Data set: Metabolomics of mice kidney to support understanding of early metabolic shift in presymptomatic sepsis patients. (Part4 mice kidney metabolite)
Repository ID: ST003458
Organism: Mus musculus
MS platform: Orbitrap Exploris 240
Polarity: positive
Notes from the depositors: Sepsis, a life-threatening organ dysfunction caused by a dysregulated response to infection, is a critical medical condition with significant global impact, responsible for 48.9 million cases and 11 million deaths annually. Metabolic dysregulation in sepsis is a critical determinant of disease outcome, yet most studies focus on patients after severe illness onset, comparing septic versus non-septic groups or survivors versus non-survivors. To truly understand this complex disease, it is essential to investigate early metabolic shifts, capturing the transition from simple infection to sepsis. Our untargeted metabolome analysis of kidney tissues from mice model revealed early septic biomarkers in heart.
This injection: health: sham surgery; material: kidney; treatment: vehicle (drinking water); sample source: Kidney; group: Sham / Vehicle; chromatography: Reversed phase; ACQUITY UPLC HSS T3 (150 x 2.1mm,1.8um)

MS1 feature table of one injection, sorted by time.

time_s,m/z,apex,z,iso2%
343,616.322,2.9e5,3,-
343,334.197,2.9e5,-,-
344,611.388,1.3e6,1,-
344,371.265,1.0e6,-,-
344,72.081,8.8e5,-,-
344,233.150,8.3e5,-,-
344,571.357,7.3e5,1,-
344,225.121,6.7e5,-,-
344,186.136,4.4e5,-,-
344,318.202,4.2e5,-,-
344,104.071,3.2e5,-,-
344,379.234,2.7e5,-,-
345,246.145,2.0e6,1,-
345,268.127,4.7e5,-,-
345,229.118,4.1e5,-,-
345,161.071,3.4e5,-,-
345,421.255,2.9e5,-,-
345,315.109,2.7e5,-,-
345,380.193,1.4e6,2,-
345,373.281,1.2e6,1,-
345,589.354,9.0e5,3,-
345,256.850,8.2e5,3,-
345,585.809,3.5e5,2,-
345,345.250,3.3e5,1,-
345,433.759,3.2e5,-,-
345,300.202,3.0e5,-,-
345,442.267,2.9e5,-,-
345,714.488,2.9e5,-,-
346,540.801,2.6e6,2,-
346,298.129,9.6e5,1,-
346,505.256,6.6e5,2,-
346,494.766,5.6e5,-,-
346,372.170,5.4e5,-,-
346,387.176,4.9e5,-,-
346,280.118,4.0e5,-,-
346,311.700,3.6e5,2,-
346,558.325,3.2e5,-,-
347,281.150,1.3e6,1,15
347,430.230,1.1e6,2,-
347,504.282,6.4e5,1,-
347,664.786,3.2e5,2,-
347,474.258,3.1e5,-,-
347,547.252,2.8e5,-,-
347,261.145,1.4e6,1,-
347,279.134,9.0e5,1,-
347,412.711,5.1e5,-,-
347,302.160,4.7e5,-,-
347,422.246,4.6e5,3,-
347,401.287,4.4e5,-,-
347,538.783,3.8e5,2,-
347,350.153,3.0e5,-,-
347,521.260,2.8e5,2,-
348,258.074,1.7e6,1,-
348,282.143,1.4e6,1,-
348,184.097,1.2e6,-,-
348,493.148,8.4e5,-,-
348,423.224,7.7e5,1,-
348,221.115,4.6e5,-,-
348,598.308,4.0e5,2,-
348,629.670,3.8e5,3,-
348,395.229,3.8e5,-,-
348,290.171,3.7e5,-,-
348,395.192,3.6e5,-,-
348,433.193,3.1e5,-,-
348,444.246,2.8e5,-,-
348,632.866,2.6e5,2,-
348,516.755,1.1e6,2,-
348,449.783,1.1e6,2,-
348,240.079,1.0e6,-,-
348,269.159,4.6e5,-,-
348,450.767,4.1e5,2,-
348,312.130,3.7e5,-,-
348,591.299,3.5e5,2,-
348,671.805,3.3e5,-,-
348,554.625,3.0e5,3,-
348,721.866,2.6e5,2,-
349,384.115,2.2e6,1,-
349,517.276,1.3e6,2,-
349,179.070,1.1e6,-,-
349,618.365,7.9e5,3,-
349,526.262,6.0e5,2,-
349,579.343,5.9e5,2,-
349,427.583,4.8e5,3,-
349,640.871,4.3e5,2,-
349,436.219,3.0e5,-,-
349,449.218,3.0e5,-,-
349,525.254,2.9e5,-,-
349,104.053,2.8e5,-,-
350,265.122,2.7e6,1,-
350,221.170,1.3e6,2,-
350,118.086,8.8e5,-,-
350,404.193,5.1e5,1,-
350,288.192,4.5e5,-,-
350,206.139,4.2e5,-,-
350,136.076,4.1e5,-,-
350,517.310,3.8e5,-,-
350,193.138,3.1e5,-,-
350,234.177,2.8e5,-,-
350,189.123,2.3e6,1,-
350,360.213,7.4e5,1,-
350,143.118,6.5e5,-,-
350,254.094,4.7e5,-,-
350,476.266,4.3e5,-,-
350,366.219,3.6e5,-,-
350,613.033,3.5e5,3,-
350,211.105,3.3e5,-,-
350,297.145,2.6e5,-,-
351,223.108,1.9e6,-,-
351,659.373,8.9e5,1,-
351,247.129,6.1e5,-,-
351,533.293,6.0e5,1,-
351,373.281,5.6e5,-,-
351,501.314,5.1e5,-,-
351,354.195,4.4e5,-,-
351,373.257,4.1e5,1,-
351,300.155,3.7e5,-,-
351,551.250,3.1e5,-,-
351,431.220,2.9e5,-,-
351,559.284,2.7e5,2,-
352,157.133,1.5e6,-,-
352,405.271,1.4e6,-,-
352,478.251,1.4e6,1,-
352,500.233,9.8e5,1,-
352,544.765,7.0e5,2,-
352,572.259,5.5e5,2,-
352,326.149,5.1e5,-,-
352,607.331,3.9e5,2,-
352,274.176,3.6e5,-,-
352,469.277,3.2e5,-,-
352,303.064,3.0e5,-,-
352,573.278,2.6e5,2,-
352,382.245,2.4e5,-,-
352,87.044,1.8e6,-,-
352,101.023,1.0e6,-,-
352,133.049,9.8e5,-,-
352,155.031,8.7e5,-,-
352,185.128,8.3e5,-,-
352,423.235,7.6e5,1,-
352,729.428,3.2e5,3,-
352,401.287,3.2e5,-,-
352,145.086,2.5e5,-,-
353,326.169,2.8e6,1,-
353,300.217,1.0e6,-,-
353,286.176,7.8e5,-,-
353,502.298,5.7e5,-,-
353,290.171,5.0e5,-,-
353,630.304,4.4e5,2,-
353,642.044,4.3e5,3,-
353,312.153,4.2e5,-,-
353,389.239,3.5e5,-,-
353,342.143,3.5e5,-,-
353,120.065,2.4e5,-,-
354,522.304,2.0e6,1,-
354,255.132,1.0e6,-,-
354,256.850,1.0e6,3,-
354,215.139,9.4e5,1,-
354,261.655,5.8e5,-,-
354,692.373,4.8e5,1,-
354,306.145,4.0e5,-,-
354,451.733,2.6e5,-,-
354,331.198,7.3e5,-,-
354,679.347,5.8e5,2,-
354,359.229,5.2e5,-,-
354,269.160,3.3e5,-,-
354,353.180,2.8e5,-,-
354,333.192,2.6e5,-,-
355,501.754,2.3e6,2,-
355,407.185,7.8e5,-,-
355,253.128,7.3e5,-,-
355,453.234,6.1e5,3,-
355,663.353,5.6e5,3,-
355,281.099,3.8e5,-,-
355,566.294,3.4e5,-,-
355,512.745,2.5e5,-,-
356,350.171,1.1e6,-,-
356,481.743,6.3e5,2,-
356,113.060,5.6e5,-,-
356,509.955,4.1e5,3,-
356,308.197,3.7e5,-,-
356,393.726,3.7e5,-,-
356,258.170,3.4e5,-,-
356,451.259,2.9e5,2,-
356,672.380,2.9e5,2,-
357,499.253,8.7e5,1,-
357,456.743,7.1e5,2,-
357,347.193,6.4e5,1,-
357,276.181,6.4e5,-,-
357,713.299,6.2e5,2,-
357,268.184,5.0e5,-,-
357,659.852,4.9e5,2,-
357,85.065,4.8e5,-,-
357,159.102,3.1e5,-,-
357,345.145,3.0e5,-,-
357,784.808,2.8e5,3,-
357,278.117,2.5e6,-,-
357,344.211,1.8e6,2,-
357,253.152,1.2e6,-,-
357,300.099,1.1e6,-,-
357,476.249,7.5e5,2,-
357,393.266,6.7e5,2,-
357,386.213,5.4e5,2,-
357,313.122,5.3e5,-,-
357,552.969,5.3e5,3,-
357,394.744,4.6e5,-,-
357,755.412,4.2e5,-,-
357,237.123,3.5e5,-,-
357,388.219,3.4e5,1,-
357,544.807,3.2e5,-,-
357,261.090,3.1e5,-,-
357,475.254,2.9e5,-,-
357,428.287,2.8e5,-,-
358,288.192,8.4e5,-,-
358,526.362,4.9e5,1,-
358,595.983,3.3e5,3,-
358,344.227,3.2e5,-,-
358,351.578,3.2e5,-,-
358,310.174,2.6e5,-,-
358,199.144,2.4e5,-,-
359,351.693,2.2e6,2,-
359,334.161,1.1e6,1,-
359,361.198,9.8e5,-,-
359,336.203,8.3e5,-,-
359,118.086,8.3e5,-,-
359,246.145,7.6e5,-,-
359,831.421,6.6e5,1,-
359,680.292,6.0e5,-,-
359,702.379,5.6e5,-,-
359,406.243,5.4e5,2,-
359,293.190,4.3e5,2,-
359,426.235,4.0e5,-,-
359,460.276,3.8e5,-,-
359,666.362,3.5e5,2,-
359,268.127,3.5e5,-,-
359,425.251,2.7e5,-,-
359,165.112,2.7e5,-,-
359,853.403,2.6e5,-,-
359,335.188,7.3e5,2,-
359,671.054,7.1e5,3,-
359,473.572,6.1e5,3,-
359,488.319,4.4e5,-,-
359,283.126,4.3e5,-,-
359,610.320,3.7e5,2,-
359,436.782,3.6e5,-,-
359,436.570,3.5e5,-,-
359,601.335,3.4e5,1,-
359,541.791,3.2e5,-,-
359,709.855,3.1e5,2,-
360,225.121,1.7e6,-,-
360,580.620,1.1e6,3,-
360,255.132,7.4e5,-,-
360,574.309,6.3e5,2,-
360,658.341,6.0e5,3,-
360,254.094,4.7e5,-,-
360,670.320,4.5e5,2,-
360,542.042,3.7e5,-,-
360,542.293,3.6e5,-,-
360,870.427,3.6e5,-,-
360,722.053,3.6e5,3,-
360,654.351,3.5e5,2,-
360,332.218,3.3e5,-,-
360,447.215,3.0e5,3,-
360,120.065,2.5e5,-,-
361,462.238,2.1e6,1,-
361,364.755,8.2e5,-,-
361,256.175,7.6e5,-,-
361,133.086,5.7e5,-,-
361,476.624,5.5e5,3,-
361,651.013,5.1e5,3,-
361,251.106,4.9e5,-,-
361,661.878,4.0e5,2,-
361,714.434,3.3e5,-,-
361,362.759,2.6e5,-,-
361,496.241,2.5e5,-,-
361,446.243,2.4e5,-,-
361,475.265,2.3e6,2,-
361,219.134,1.4e6,-,-
361,267.134,1.2e6,-,-
361,274.212,7.0e5,-,-
361,359.229,6.6e5,-,-
361,538.811,6.1e5,2,-
361,317.179,5.8e5,3,-
361,304.187,4.8e5,-,-
361,229.118,3.4e5,-,-
361,201.123,3.3e5,-,-
361,269.111,2.8e5,-,-
361,625.858,2.6e5,-,-
361,381.211,2.4e5,-,-
361,326.169,2.4e5,-,-
362,302.207,7.5e5,-,-
362,653.796,5.6e5,2,-
362,351.243,5.5e5,-,-
362,526.863,3.2e5,-,-
362,171.113,3.0e5,-,-
362,719.049,2.9e5,3,-
362,457.906,2.9e5,-,-
362,694.734,2.9e5,3,-
362,401.287,2.6e5,-,-
363,274.176,2.6e6,1,-
363,423.259,1.3e6,2,-
363,636.891,8.3e5,2,-
363,296.158,5.4e5,-,-
363,424.930,5.0e5,3,-
363,581.870,4.1e5,2,-
363,677.012,4.0e5,3,-
363,728.096,3.9e5,3,-
363,648.688,3.8e5,3,-
363,455.741,3.7e5,-,-
363,546.574,2.6e5,-,-
363,436.709,2.4e5,-,-
363,373.245,1.7e6,1,-
363,302.166,7.2e5,-,-
363,292.133,5.2e5,-,-
363,257.093,5.1e5,-,-
363,603.325,4.7e5,-,-
363,553.299,4.4e5,2,-
363,398.738,3.9e5,-,-
363,650.368,3.8e5,2,-
363,313.186,3.5e5,-,-
363,395.227,3.0e5,-,-
363,104.053,3.0e5,-,-
363,433.914,3.0e5,3,-
363,306.179,2.4e5,-,-
364,451.267,1.0e6,-,-
364,421.219,6.2e5,-,-
364,597.763,5.5e5,-,-
364,619.299,5.5e5,-,-
364,503.287,4.4e5,2,-
364,771.405,3.4e5,-,-
364,415.254,3.0e5,-,-
364,771.154,2.6e5,-,-
365,617.303,2.4e6,2,-
365,244.154,1.3e6,-,-
365,260.160,1.1e6,-,-
365,404.920,9.9e5,3,-
365,618.055,9.8e5,-,-
365,275.100,9.4e5,-,-
365,803.728,8.5e5,3,-
365,536.828,6.9e5,2,-
365,491.257,6.4e5,-,-
365,643.340,5.9e5,-,-
365,135.102,5.3e5,-,-
365,242.150,4.8e5,-,-
365,840.708,4.7e5,3,-
365,166.086,4.1e5,-,-
365,117.091,3.8e5,-,-
365,116.071,3.8e5,-,-
365,648.013,3.2e5,-,-
365,423.223,2.7e5,-,-
365,456.767,2.6e5,-,-
365,302.111,1.3e6,-,-
365,656.391,9.1e5,2,-
365,605.693,7.2e5,3,-
365,263.103,6.6e5,-,-
365,69.045,6.0e5,-,-
365,492.262,5.1e5,-,-
365,417.565,4.2e5,-,-
365,371.229,3.7e5,-,-
365,575.291,2.4e5,-,-
366,300.199,2.5e6,2,-
366,511.250,2.2e6,2,-
366,571.286,2.1e6,2,-
366,386.719,1.3e6,2,-
366,447.738,1.2e6,2,-
366,584.304,9.1e5,-,-
366,574.831,5.3e5,2,-
366,527.219,5.3e5,1,-
366,336.159,5.0e5,-,-
366,349.697,4.7e5,2,-
366,489.266,4.5e5,-,-
366,625.843,4.3e5,2,-
366,408.217,4.1e5,-,-
366,361.209,3.9e5,-,-
366,614.342,3.7e5,3,-
366,407.266,3.5e5,-,-
366,430.266,2.7e5,-,-
366,772.432,2.6e5,-,-
367,599.391,2.4e6,1,-
367,294.145,2.3e6,1,-
367,86.096,1.9e6,-,-
367,213.160,1.5e6,-,-
367,354.200,1.4e6,1,-
367,609.848,7.5e5,2,-
367,314.208,5.1e5,-,-
367,377.186,3.9e5,-,-
367,686.346,3.5e5,-,-
367,223.117,3.3e5,-,-
367,388.254,3.1e5,-,-
367,389.203,2.8e5,-,-
367,320.164,2.6e5,-,-
367,253.152,2.2e6,1,-
367,461.334,1.8e6,1,-
367,359.265,1.3e6,1,-
367,562.381,7.0e5,-,-
367,276.181,6.0e5,-,-
367,690.885,5.3e5,-,-
367,507.244,5.1e5,-,-
367,700.692,5.1e5,3,-
367,483.316,4.8e5,-,-
367,185.165,4.1e5,-,-
367,277.118,3.6e5,-,-
